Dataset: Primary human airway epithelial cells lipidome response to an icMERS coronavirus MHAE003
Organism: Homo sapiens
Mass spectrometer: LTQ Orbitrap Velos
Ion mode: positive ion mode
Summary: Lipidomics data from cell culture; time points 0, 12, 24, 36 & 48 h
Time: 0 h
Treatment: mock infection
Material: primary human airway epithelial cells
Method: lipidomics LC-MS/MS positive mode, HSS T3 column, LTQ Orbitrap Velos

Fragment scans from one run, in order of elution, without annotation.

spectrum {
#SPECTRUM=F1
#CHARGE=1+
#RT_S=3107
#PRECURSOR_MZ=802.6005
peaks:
743.7355 [10000]
603.7499 [8813]
184.1257 [8779]
784.8260 [6265]
617.7407 [3435]
683.6855 [1669]
547.8059 [1298]
616.8527 [1112]
615.9780 [952]
504.5401 [914]
444.4808 [902]
742.9407 [883]
744.9191 [801]
785.9645 [774]
}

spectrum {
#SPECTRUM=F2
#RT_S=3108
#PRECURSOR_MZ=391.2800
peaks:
279.2513 [10000]
149.0512 [7607]
113.1376 [3196]
167.0916 [1801]
261.2260 [1753]
71.0907 [811]
}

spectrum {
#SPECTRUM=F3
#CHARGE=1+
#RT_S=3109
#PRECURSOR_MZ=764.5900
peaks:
184.0730 [10000]
579.5245 [9180]
578.5179 [1685]
577.5219 [1093]
185.0786 [787]
623.5012 [638]
97.1007 [573]
596.8428 [536]
279.2864 [512]
218.7764 [484]
234.8928 [484]
259.7433 [481]
545.4738 [470]
118.1241 [468]
}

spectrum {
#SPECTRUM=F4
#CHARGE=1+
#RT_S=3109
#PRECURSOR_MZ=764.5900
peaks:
579.7389 [10000]
706.7876 [2842]
578.7369 [1910]
577.7441 [1499]
623.7211 [850]
}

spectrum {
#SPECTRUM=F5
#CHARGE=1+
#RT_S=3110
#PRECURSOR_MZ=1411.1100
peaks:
890.9082 [10000]
707.7888 [7139]
889.9453 [6733]
706.7814 [6406]
704.8385 [6040]
703.8602 [4580]
891.9017 [3472]
705.8596 [2080]
708.7942 [1998]
889.2510 [1015]
721.7980 [830]
720.7991 [717]
718.9541 [345]
717.7706 [310]
}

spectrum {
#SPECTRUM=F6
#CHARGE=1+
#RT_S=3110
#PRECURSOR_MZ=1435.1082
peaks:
730.7344 [10000]
706.7698 [9863]
731.7391 [4233]
707.7374 [3215]
720.7972 [1533]
744.7671 [1467]
914.8694 [951]
915.9008 [930]
913.8612 [757]
745.7833 [617]
705.9313 [613]
721.7568 [591]
732.7561 [562]
916.8767 [532]
}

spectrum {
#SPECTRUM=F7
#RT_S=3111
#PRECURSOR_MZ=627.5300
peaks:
610.2113 [10000]
339.4168 [6942]
343.4213 [6421]
269.3051 [4886]
503.7961 [3854]
342.1361 [3118]
571.6419 [3115]
203.1430 [1815]
171.1406 [1748]
340.2120 [1722]
177.2154 [1436]
395.4866 [1335]
285.3415 [1245]
199.1587 [1130]
}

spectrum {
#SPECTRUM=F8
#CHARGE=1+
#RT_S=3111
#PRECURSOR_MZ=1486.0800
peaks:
756.8218 [10000]
730.7937 [8530]
965.9730 [4993]
782.8544 [4739]
703.8278 [2598]
966.9209 [1901]
783.8516 [1621]
770.8789 [1521]
704.8563 [1037]
780.8295 [1002]
744.8204 [901]
706.7238 [762]
1427.6072 [536]
965.2556 [535]
}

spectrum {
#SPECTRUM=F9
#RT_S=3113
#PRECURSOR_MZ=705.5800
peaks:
184.0731 [10000]
185.0768 [2769]
186.0774 [1102]
}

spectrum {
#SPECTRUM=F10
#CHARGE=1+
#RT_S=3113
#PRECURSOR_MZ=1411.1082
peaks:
706.7800 [10000]
707.7415 [3516]
720.7865 [1449]
889.8424 [619]
721.7621 [494]
890.8914 [388]
}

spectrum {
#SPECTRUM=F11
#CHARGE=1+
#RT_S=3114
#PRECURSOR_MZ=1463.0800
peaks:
756.7426 [10000]
706.7336 [8389]
757.7399 [3979]
707.7572 [3271]
770.7539 [1503]
731.7531 [1179]
720.7557 [1066]
732.7642 [820]
730.7570 [627]
771.7833 [593]
1404.3881 [539]
939.9014 [525]
889.8229 [511]
1403.4381 [435]
}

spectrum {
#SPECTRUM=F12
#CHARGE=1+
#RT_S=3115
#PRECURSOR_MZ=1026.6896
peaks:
540.7167 [10000]
864.7903 [4595]
702.7339 [2307]
522.7079 [2217]
541.6896 [351]
1008.9987 [333]
}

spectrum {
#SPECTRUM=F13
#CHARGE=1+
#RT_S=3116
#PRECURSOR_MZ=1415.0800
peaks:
707.7687 [10000]
708.7317 [6592]
706.7793 [5601]
721.7811 [1478]
709.7231 [1130]
722.7593 [1015]
720.7970 [743]
890.8495 [598]
1355.3701 [569]
891.8523 [490]
}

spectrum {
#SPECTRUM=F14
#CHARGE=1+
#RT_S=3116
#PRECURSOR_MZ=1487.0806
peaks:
782.8517 [10000]
706.7721 [8721]
757.8094 [2302]
730.7828 [2080]
756.8306 [2017]
731.8079 [1984]
796.8727 [1272]
720.8610 [1210]
782.1161 [952]
965.9344 [698]
758.8131 [665]
1429.5259 [572]
889.8113 [557]
783.8757 [538]
}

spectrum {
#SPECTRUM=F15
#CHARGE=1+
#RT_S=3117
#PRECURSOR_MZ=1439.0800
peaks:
731.8125 [10000]
707.8013 [9160]
732.7830 [7280]
706.8221 [5908]
708.7812 [5811]
730.7928 [5576]
745.8188 [1410]
733.7650 [1362]
721.8156 [1361]
746.7924 [1075]
709.7786 [954]
1379.4004 [909]
722.7993 [827]
720.8094 [818]
}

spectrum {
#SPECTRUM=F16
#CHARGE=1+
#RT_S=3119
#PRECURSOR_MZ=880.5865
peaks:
820.9036 [10000]
862.9730 [8475]
556.7371 [5671]
786.6930 [5204]
566.6091 [4928]
392.7413 [4720]
863.8279 [4027]
614.7462 [3940]
722.0076 [3626]
804.9843 [3401]
574.7512 [3110]
625.7944 [3020]
358.4042 [2829]
573.6293 [2644]
}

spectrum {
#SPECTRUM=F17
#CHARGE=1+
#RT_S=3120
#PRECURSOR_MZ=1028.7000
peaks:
541.7021 [10000]
542.7183 [8286]
540.6901 [6831]
866.9541 [5679]
704.8696 [2301]
865.9854 [2168]
524.7415 [1974]
703.7766 [1830]
1011.0267 [1642]
523.7632 [1248]
702.6937 [1167]
865.1484 [1126]
522.6923 [1116]
627.9285 [444]
}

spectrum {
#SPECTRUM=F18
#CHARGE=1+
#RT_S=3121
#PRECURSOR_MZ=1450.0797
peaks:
744.8312 [10000]
706.8373 [9087]
745.8129 [4150]
707.8105 [3049]
758.8658 [1348]
720.8846 [1201]
759.8948 [670]
927.8756 [607]
1391.5151 [503]
889.9172 [489]
721.8796 [432]
1392.5096 [356]
928.9946 [309]
}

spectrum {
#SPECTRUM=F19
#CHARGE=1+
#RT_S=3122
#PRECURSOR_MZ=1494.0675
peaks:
706.8199 [10000]
786.6539 [9497]
787.8894 [9180]
788.8652 [8960]
707.8134 [5615]
1434.6896 [1691]
800.9823 [1511]
730.8362 [1458]
708.9073 [1392]
784.8997 [1216]
709.8070 [1183]
720.9495 [1079]
722.8339 [1072]
972.0347 [1053]
}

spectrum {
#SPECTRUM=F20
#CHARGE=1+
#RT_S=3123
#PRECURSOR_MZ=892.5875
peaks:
875.9650 [10000]
706.8177 [7021]
632.7725 [4548]
761.9668 [3206]
860.9113 [3167]
707.8882 [3081]
709.7990 [1929]
852.8905 [1925]
874.8538 [1880]
708.9364 [1854]
833.8534 [1605]
609.5850 [1570]
834.8971 [1497]
248.7449 [1412]
}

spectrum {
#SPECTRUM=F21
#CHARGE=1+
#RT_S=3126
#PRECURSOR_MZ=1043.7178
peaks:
730.8127 [10000]
1010.3241 [1930]
1026.1008 [1046]
962.8417 [717]
994.1208 [640]
1011.9247 [554]
985.0667 [407]
950.3999 [359]
691.0199 [357]
872.8767 [357]
981.3060 [343]
402.3270 [330]
481.5404 [324]
457.4705 [314]
}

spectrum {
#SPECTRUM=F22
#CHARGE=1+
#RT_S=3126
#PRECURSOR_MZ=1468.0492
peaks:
762.8474 [10000]
706.7640 [7617]
760.8210 [4319]
761.8427 [3877]
707.7429 [3765]
708.7278 [1532]
720.8130 [1505]
889.8949 [1115]
709.8079 [838]
758.8492 [704]
776.9816 [622]
759.8984 [612]
775.9460 [578]
721.8778 [574]
}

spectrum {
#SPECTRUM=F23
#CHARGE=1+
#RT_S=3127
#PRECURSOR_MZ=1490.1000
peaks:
783.8234 [10000]
782.8094 [7827]
707.7655 [7173]
706.7730 [6963]
784.8226 [2372]
797.8507 [1459]
708.7505 [1417]
796.8413 [1027]
721.7936 [1008]
720.8022 [900]
1430.3901 [848]
966.9163 [615]
965.9497 [442]
890.8901 [416]
}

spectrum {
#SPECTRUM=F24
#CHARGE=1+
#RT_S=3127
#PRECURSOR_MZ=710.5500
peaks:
184.0732 [10000]
186.0775 [4736]
185.0768 [4387]
187.0810 [1149]
124.9998 [660]
}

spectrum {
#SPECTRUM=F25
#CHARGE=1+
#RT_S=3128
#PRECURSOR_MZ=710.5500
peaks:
184.1299 [10000]
185.1270 [4412]
186.1245 [3787]
187.0952 [749]
}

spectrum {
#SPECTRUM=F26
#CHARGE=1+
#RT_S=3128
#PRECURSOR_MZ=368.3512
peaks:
368.3551 [10000]
100.0758 [4050]
102.0914 [1384]
97.1012 [302]
95.0856 [177]
111.1168 [152]
128.1071 [135]
}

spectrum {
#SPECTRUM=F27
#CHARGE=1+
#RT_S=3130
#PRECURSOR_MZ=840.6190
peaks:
655.8247 [10000]
184.1106 [5127]
709.7638 [4839]
309.3450 [3428]
708.7819 [3147]
707.7690 [2844]
822.9148 [1735]
782.9543 [1589]
654.9330 [1511]
309.9492 [753]
653.8850 [494]
823.9391 [491]
706.8301 [475]
742.8560 [362]
}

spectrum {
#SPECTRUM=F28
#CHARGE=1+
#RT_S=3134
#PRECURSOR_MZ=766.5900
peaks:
707.7173 [10000]
708.8557 [8789]
625.7783 [5962]
377.4410 [4094]
748.7732 [3457]
346.3369 [1736]
583.7785 [1494]
749.7678 [1354]
579.7539 [988]
594.7062 [736]
581.8009 [733]
500.5517 [696]
184.2024 [507]
590.7277 [498]
}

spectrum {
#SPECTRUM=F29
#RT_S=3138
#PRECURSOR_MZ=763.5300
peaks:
184.0731 [10000]
578.5212 [4387]
185.0770 [1310]
577.5191 [576]
}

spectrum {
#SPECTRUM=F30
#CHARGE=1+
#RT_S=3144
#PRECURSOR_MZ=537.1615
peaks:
520.0468 [10000]
518.7324 [4912]
504.3189 [2576]
282.1411 [1020]
281.1300 [858]
478.8718 [767]
477.8085 [707]
520.7972 [529]
481.5243 [527]
503.1986 [462]
501.6562 [448]
506.6850 [406]
518.0015 [367]
464.6729 [306]
}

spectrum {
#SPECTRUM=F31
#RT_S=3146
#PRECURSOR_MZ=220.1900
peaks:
163.1990 [10000]
122.0827 [5439]
164.9494 [2424]
184.0597 [2113]
90.0880 [1976]
201.1694 [1663]
123.0950 [1273]
167.9897 [788]
}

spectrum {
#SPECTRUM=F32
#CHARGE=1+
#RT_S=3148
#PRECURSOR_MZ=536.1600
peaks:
519.1733 [10000]
517.6837 [3220]
503.2752 [2952]
281.2281 [2086]
237.2864 [744]
479.4524 [662]
}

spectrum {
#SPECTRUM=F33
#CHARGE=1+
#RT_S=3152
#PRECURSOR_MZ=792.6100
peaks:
184.0728 [10000]
185.0770 [1130]
792.6077 [1015]
186.0761 [661]
104.1059 [396]
414.7714 [360]
367.7396 [340]
476.8228 [316]
}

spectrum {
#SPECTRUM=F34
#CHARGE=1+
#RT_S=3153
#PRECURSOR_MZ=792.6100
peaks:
607.7711 [10000]
774.9684 [9043]
605.8386 [3491]
606.8329 [1970]
733.8020 [1924]
734.8671 [1570]
707.8259 [1438]
493.6666 [1110]
651.8168 [1082]
604.7518 [1018]
509.6765 [991]
609.8222 [952]
758.8230 [807]
608.8640 [614]
}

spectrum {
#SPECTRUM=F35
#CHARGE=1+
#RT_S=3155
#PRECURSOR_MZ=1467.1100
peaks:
733.8252 [10000]
734.7793 [6401]
732.8578 [5532]
747.8281 [1404]
735.7765 [1025]
748.8074 [959]
746.8381 [740]
916.9275 [592]
1407.3367 [526]
917.8914 [505]
}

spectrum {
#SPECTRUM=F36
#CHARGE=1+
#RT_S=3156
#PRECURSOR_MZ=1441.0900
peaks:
733.7919 [10000]
707.7891 [9019]
734.8028 [7705]
708.7917 [6836]
706.8013 [5220]
732.8146 [5200]
735.7943 [1405]
721.8631 [1306]
747.8307 [1270]
709.7699 [1152]
748.8856 [1072]
722.8036 [1002]
1381.5228 [963]
720.8765 [630]
}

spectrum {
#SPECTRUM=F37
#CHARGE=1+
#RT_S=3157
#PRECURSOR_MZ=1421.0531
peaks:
688.7866 [10000]
732.7631 [8169]
733.8665 [6450]
689.8514 [3643]
747.8766 [1445]
746.7588 [1208]
702.8174 [1026]
715.8079 [1000]
1352.4926 [835]
691.0647 [728]
767.0695 [404]
871.7340 [403]
1371.4139 [396]
718.8982 [393]
}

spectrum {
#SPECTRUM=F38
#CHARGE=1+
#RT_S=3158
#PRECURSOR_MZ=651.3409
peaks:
634.5123 [10000]
295.3422 [8047]
322.1149 [4314]
633.8412 [2642]
632.9229 [721]
595.5676 [641]
594.5714 [558]
295.9619 [508]
}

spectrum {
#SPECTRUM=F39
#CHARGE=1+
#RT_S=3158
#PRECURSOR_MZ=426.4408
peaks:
391.7708 [10000]
396.6877 [8566]
374.1087 [7063]
293.2956 [6214]
413.4708 [5285]
418.0541 [5167]
88.9311 [5059]
394.3906 [3897]
158.2067 [3869]
222.2582 [3866]
380.7018 [3841]
354.6755 [3591]
327.7412 [3217]
369.4004 [3006]
}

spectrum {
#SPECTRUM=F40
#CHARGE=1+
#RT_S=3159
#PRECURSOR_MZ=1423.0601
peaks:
690.7788 [10000]
732.7321 [7168]
691.7570 [4668]
733.7897 [4609]
689.7698 [2113]
734.6984 [1881]
716.7672 [1816]
1364.4738 [1730]
747.7259 [1652]
704.7802 [1473]
746.7902 [1387]
717.7805 [1360]
915.8606 [1284]
707.8203 [1204]
}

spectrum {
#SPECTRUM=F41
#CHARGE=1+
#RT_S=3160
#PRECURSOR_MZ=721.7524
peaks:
184.0731 [10000]
185.0764 [1519]
198.0881 [1003]
186.0770 [804]
368.3878 [595]
416.2320 [376]
351.9580 [315]
}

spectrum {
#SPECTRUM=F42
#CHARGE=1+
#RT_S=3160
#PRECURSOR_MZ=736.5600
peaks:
184.0730 [10000]
186.0773 [4473]
185.0766 [4275]
187.0807 [970]
}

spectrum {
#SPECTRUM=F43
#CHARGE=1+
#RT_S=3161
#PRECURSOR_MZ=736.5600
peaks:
184.1268 [10000]
186.1369 [4988]
185.1131 [4424]
187.1659 [1135]
693.7593 [358]
579.7323 [353]
}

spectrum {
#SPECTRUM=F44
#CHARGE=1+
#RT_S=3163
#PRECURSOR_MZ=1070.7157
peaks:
584.7347 [10000]
908.8424 [4614]
746.8553 [2729]
566.7655 [1453]
1053.0428 [1259]
}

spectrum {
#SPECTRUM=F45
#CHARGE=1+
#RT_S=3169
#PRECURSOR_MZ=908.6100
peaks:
584.9067 [10000]
603.8177 [7847]
746.9661 [3149]
872.5245 [2524]
635.0308 [2460]
648.8698 [2217]
360.2668 [1670]
891.8527 [1582]
429.3074 [1542]
890.0529 [1450]
848.9958 [1433]
723.6975 [1411]
791.0861 [1396]
729.7867 [1373]
}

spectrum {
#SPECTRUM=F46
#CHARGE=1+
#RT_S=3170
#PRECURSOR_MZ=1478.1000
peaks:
746.8203 [10000]
745.7649 [9902]
733.7572 [8750]
732.8344 [6919]
734.7185 [6333]
744.7885 [5425]
747.8224 [4778]
759.7416 [1545]
735.7795 [1465]
760.8916 [1158]
1419.5044 [805]
748.7417 [767]
928.9783 [741]
916.9517 [662]
}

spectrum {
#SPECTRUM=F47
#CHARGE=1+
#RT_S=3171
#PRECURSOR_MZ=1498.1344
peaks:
766.8632 [10000]
732.7932 [6040]
746.8477 [1127]
780.9453 [1041]
915.8612 [839]
1439.5302 [561]
733.7166 [536]
765.9021 [405]
1131.4480 [323]
1132.3365 [310]
}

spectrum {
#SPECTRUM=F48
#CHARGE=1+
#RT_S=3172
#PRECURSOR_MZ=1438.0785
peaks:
732.8054 [10000]
706.7267 [8594]
746.7935 [1553]
720.7775 [1220]
915.8606 [745]
889.9163 [599]
1379.4226 [400]
733.8803 [328]
}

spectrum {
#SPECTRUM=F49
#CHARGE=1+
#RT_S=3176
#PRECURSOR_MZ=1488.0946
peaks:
756.7731 [10000]
732.7421 [9175]
755.8061 [1625]
746.7865 [1613]
770.7927 [1470]
754.7820 [1162]
915.9510 [627]
1429.3800 [576]
782.8082 [542]
939.9470 [522]
695.7098 [388]
757.4368 [359]
706.8331 [325]
571.6614 [305]
}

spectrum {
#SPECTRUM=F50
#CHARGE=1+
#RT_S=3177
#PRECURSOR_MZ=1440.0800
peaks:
733.7819 [10000]
707.7629 [8350]
706.7583 [7695]
732.7878 [7681]
734.7904 [2406]
708.7598 [1881]
747.8174 [1483]
746.7880 [1179]
721.7812 [1072]
720.7753 [1014]
916.8871 [894]
1380.3837 [854]
915.8405 [554]
890.8915 [474]
}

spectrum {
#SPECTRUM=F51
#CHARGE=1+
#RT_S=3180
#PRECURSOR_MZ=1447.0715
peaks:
716.7867 [10000]
732.7856 [7798]
733.8000 [1895]
746.7943 [1482]
715.7480 [1405]
714.7082 [1289]
730.8739 [878]
690.8649 [629]
916.0149 [607]
1389.4194 [531]
717.5347 [467]
731.9668 [377]
729.9084 [374]
758.8501 [345]
}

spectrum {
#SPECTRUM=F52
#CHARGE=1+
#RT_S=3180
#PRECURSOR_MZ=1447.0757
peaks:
732.8284 [10000]
714.8088 [9033]
733.8386 [4417]
715.8887 [4409]
746.9709 [1683]
728.8162 [1621]
897.9095 [1199]
915.9520 [944]
690.9154 [927]
729.9059 [884]
1387.4738 [873]
747.9422 [812]
1388.5239 [510]
916.9153 [479]
}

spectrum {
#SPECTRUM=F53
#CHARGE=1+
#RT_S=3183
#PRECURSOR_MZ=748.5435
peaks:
184.1673 [10000]
730.7635 [4421]
563.7037 [4397]
607.8043 [2053]
689.8190 [1148]
688.7935 [758]
198.1396 [673]
185.1205 [479]
341.4195 [419]
409.4902 [334]
731.8225 [319]
565.8101 [316]
564.7339 [312]
}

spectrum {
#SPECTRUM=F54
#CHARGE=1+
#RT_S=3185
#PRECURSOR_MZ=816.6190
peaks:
631.7474 [10000]
184.1596 [2040]
630.8414 [1879]
758.8572 [1758]
798.8253 [1536]
629.7368 [823]
}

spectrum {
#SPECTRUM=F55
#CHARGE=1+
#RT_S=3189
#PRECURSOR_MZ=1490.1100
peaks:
732.7396 [10000]
758.9247 [5747]
746.9122 [2573]
772.9270 [2476]
1423.9983 [1720]
1085.2068 [1360]
876.6783 [1251]
1431.1917 [1011]
733.8804 [997]
1300.9772 [972]
1240.0908 [906]
1122.4625 [837]
495.0787 [789]
1366.4916 [687]
}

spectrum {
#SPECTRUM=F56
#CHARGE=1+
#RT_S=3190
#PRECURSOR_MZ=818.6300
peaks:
733.8773 [10000]
633.8907 [5430]
184.1207 [5127]
800.9111 [3682]
732.9048 [2773]
758.7471 [2673]
761.0541 [2250]
185.1496 [1956]
759.7136 [1750]
577.7748 [1632]
632.8875 [1514]
747.9570 [1186]
518.5173 [1094]
631.9251 [705]
}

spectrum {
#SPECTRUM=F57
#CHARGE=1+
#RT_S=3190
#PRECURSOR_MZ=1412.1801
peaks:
706.8711 [10000]
705.8816 [7812]
889.9614 [5786]
888.9648 [3442]
707.8350 [2406]
890.9362 [1836]
720.8607 [419]
719.8413 [333]
}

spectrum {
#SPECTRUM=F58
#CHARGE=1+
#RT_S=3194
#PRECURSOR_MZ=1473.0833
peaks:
758.7849 [10000]
714.7970 [7568]
740.8978 [4707]
732.8407 [3918]
715.7200 [3679]
759.8045 [3467]
733.8582 [1914]
741.8243 [1700]
728.8184 [1321]
772.8342 [1032]
1413.5342 [976]
766.8811 [924]
941.8628 [864]
943.0092 [772]
}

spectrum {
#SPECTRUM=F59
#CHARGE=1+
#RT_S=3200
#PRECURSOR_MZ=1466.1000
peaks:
733.8092 [10000]
732.8301 [9575]
734.7871 [1970]
747.8254 [1597]
746.8263 [1321]
759.8136 [989]
760.8374 [661]
942.9576 [649]
706.8546 [641]
943.9214 [637]
1406.3893 [600]
916.8965 [554]
915.9276 [552]
758.7848 [538]
}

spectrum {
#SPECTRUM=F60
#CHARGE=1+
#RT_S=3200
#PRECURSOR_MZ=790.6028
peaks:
605.7291 [10000]
732.7715 [5337]
604.7292 [1869]
603.7452 [1396]
184.1026 [587]
772.7563 [358]
}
